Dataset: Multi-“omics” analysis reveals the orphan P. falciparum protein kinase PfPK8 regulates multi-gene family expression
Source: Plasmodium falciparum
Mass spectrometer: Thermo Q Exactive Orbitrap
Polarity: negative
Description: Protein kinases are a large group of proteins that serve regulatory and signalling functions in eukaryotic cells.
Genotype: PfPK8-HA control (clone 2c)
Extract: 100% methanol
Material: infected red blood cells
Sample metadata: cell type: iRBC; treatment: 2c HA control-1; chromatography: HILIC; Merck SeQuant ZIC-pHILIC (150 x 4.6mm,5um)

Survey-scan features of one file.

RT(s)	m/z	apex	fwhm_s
1356	96.960	3.0e5	6
1357	269.073	5.5e4	16
1357	205.086	5.2e4	24
1358	185.091	4.2e5	14
1358	257.151	1.5e5	20
1358	369.251	7.1e4	21
1358	251.063	5.6e4	16
1358	372.222	5.1e4	21
1359	89.024	3.6e5	7
1359	164.035	1.9e5	32
1359	98.967	6.1e4	29
1360	181.072	2.6e5	26
1360	740.497	1.8e5	21
1360	487.306	1.8e5	24
1360	370.235	1.2e5	21
1360	713.475	1.0e5	20
1360	459.279	7.6e4	12
1360	489.304	7.1e4	22
1360	427.126	6.0e4	15
1360	387.153	5.3e4	15
1361	331.184	3.6e5	14
1361	96.960	3.5e5	8
1361	265.057	3.1e5	17
1361	313.186	2.9e5	12
1361	229.081	1.9e5	14
1361	347.161	1.5e5	12
1361	94.980	1.3e5	48
1361	371.177	1.1e5	14
1361	265.046	1.0e5	22
1361	411.149	1.0e5	14
1361	386.238	9.6e4	25
1361	327.178	9.0e4	14
1361	353.178	7.0e4	12
1361	204.090	6.8e4	23
1361	245.055	6.5e4	14
1361	181.060	5.9e4	15
1361	329.160	5.3e4	10
1362	89.024	3.7e5	7
1362	515.329	8.1e4	25
1363	433.143	7.2e4	13
1363	154.062	5.2e4	20
1364	112.993	2.5e5	8
1364	219.066	2.0e5	22
1364	112.975	1.5e5	4
1364	145.110	7.5e4	4
1367	243.082	9.8e4	25
1368	112.979	1.7e5	15
1371	96.970	5.2e5	20
1371	96.960	2.8e5	6
1375	112.977	2.1e5	17
1377	100.986	2.3e5	33
1377	136.940	5.5e4	39
1378	112.973	6.0e4	7
1378	156.908	5.3e4	29
1382	184.968	6.3e4	44
1383	96.960	2.8e5	13
1383	158.944	6.1e4	38
1384	136.949	9.1e4	41
1384	112.999	6.7e4	32
1385	90.971	1.5e5	45
1385	98.967	5.0e4	17
1386	156.944	1.2e5	43
1386	152.927	5.9e4	40
1387	112.979	1.4e5	14
1391	140.966	1.3e5	42
1391	222.915	5.4e4	39
1393	96.960	2.4e5	13
1394	96.970	4.6e5	12
1396	148.962	6.0e4	41
1399	176.942	6.7e4	38
1400	112.996	1.2e5	8
1400	180.959	6.9e4	37
1401	112.977	2.0e5	8
1405	89.024	3.4e5	40
1410	293.065	7.2e4	34
1410	293.050	5.5e4	14
1412	253.077	9.7e4	36
1412	235.079	8.1e4	37
1412	740.497	5.8e4	32
1413	89.024	3.5e5	6
1413	113.000	7.0e4	4
1415	467.170	5.5e4	24
1416	89.024	3.8e5	47
1416	96.970	3.7e5	8
1416	98.967	5.7e4	26
1416	407.145	5.5e4	25
1416	121.041	5.0e4	323
1417	257.087	7.7e4	25
1418	271.083	1.8e5	27
1418	565.287	7.6e4	17
1419	543.304	1.8e5	16
1419	229.062	1.8e5	29
1419	174.101	1.4e5	21
1419	211.060	1.0e5	30
1419	88.040	5.4e4	10
1421	695.440	2.7e5	11
1421	385.167	1.1e5	20
1421	717.418	9.3e4	13
1421	583.328	9.0e4	14
1421	641.281	6.4e4	19
1421	251.094	5.0e4	28
1422	619.302	1.6e5	15
1422	445.192	1.5e5	20
1422	156.078	1.1e5	19
1422	178.060	8.6e4	30
1422	559.276	7.8e4	14
1422	544.303	5.7e4	16
1422	173.080	5.2e4	20
1423	173.124	1.2e5	12
1426	391.181	5.8e4	25
1427	112.977	2.6e5	25
1427	213.085	2.5e5	30
1427	173.117	1.3e5	8
1428	112.993	2.4e5	15
1429	96.969	3.8e5	10
1430	295.033	5.2e4	24
1438	96.970	3.7e5	9
1438	112.994	2.8e5	19
1440	96.960	2.2e5	23
1443	96.960	2.1e5	6
1449	112.977	2.1e5	14
1450	112.972	5.9e4	18
1452	113.000	6.0e4	13
1453	118.942	7.6e4	119
1454	136.949	6.9e4	105
1462	96.960	1.9e5	5
1467	112.977	2.3e5	18
1468	90.971	1.6e5	40
1468	94.980	7.7e4	4
1471	112.993	2.3e5	7
1473	100.986	2.1e5	54
1473	96.960	2.0e5	11
1473	90.971	1.7e5	15
1473	98.967	5.5e4	65
1473	132.984	5.2e4	111
1475	176.942	5.5e4	111
1477	96.960	1.9e5	14
1489	112.994	2.6e5	22
1489	112.999	7.9e4	14
1493	112.976	2.5e5	14
1496	94.980	8.9e4	28
1500	113.989	2.5e5	81
1500	112.977	2.3e5	7
1500	90.971	1.7e5	18
1501	94.993	1.0e5	127
1507	96.970	3.2e5	14
1508	90.971	1.6e5	16
1509	89.024	3.6e5	51
1511	148.962	6.8e4	110
1512	96.970	3.0e5	10
1517	100.986	2.0e5	15
1519	112.977	2.7e5	8
1526	96.970	3.1e5	20
1527	112.994	3.0e5	11
1527	96.960	1.5e5	7
1533	112.992	2.1e5	7
1533	90.971	1.6e5	18
1533	96.960	1.5e5	8
1533	101.024	8.8e4	201
1535	112.972	5.8e4	10
1539	90.971	1.6e5	13
1541	96.960	1.4e5	12
1545	91.022	6.0e4	599
1546	158.944	6.4e4	20
1547	156.944	1.8e5	113
1547	180.958	1.7e5	14
1547	140.966	1.4e5	117
1547	222.915	1.3e5	20
1547	204.913	7.6e4	17
1547	158.935	5.9e4	14
1547	244.906	5.2e4	12
1548	262.907	6.7e4	13
1548	224.906	5.9e4	11
1549	246.930	1.3e5	12
1550	328.879	9.8e4	10
1550	224.916	7.1e4	11
1550	352.895	6.2e4	10
1550	283.907	5.5e4	8
1551	436.839	6.9e4	7
1551	394.850	6.1e4	9
1551	500.816	5.9e4	9
1551	239.930	5.6e4	8
1551	292.910	5.6e4	10
1552	303.903	1.7e5	7
1552	112.997	1.5e5	15
1552	336.888	1.3e5	6
1552	250.921	1.3e5	7
1552	344.877	1.0e5	6
1552	364.874	8.7e4	8
1552	291.896	8.3e4	8
1552	417.856	6.0e4	8
1552	385.865	5.8e4	5
1553	356.885	1.5e5	7
1553	409.867	1.0e5	8
1553	462.847	9.1e4	7
1553	397.859	8.4e4	8
1553	311.892	7.8e4	7
1553	548.819	7.1e4	7
1553	450.842	7.0e4	7
1553	515.830	6.5e4	6
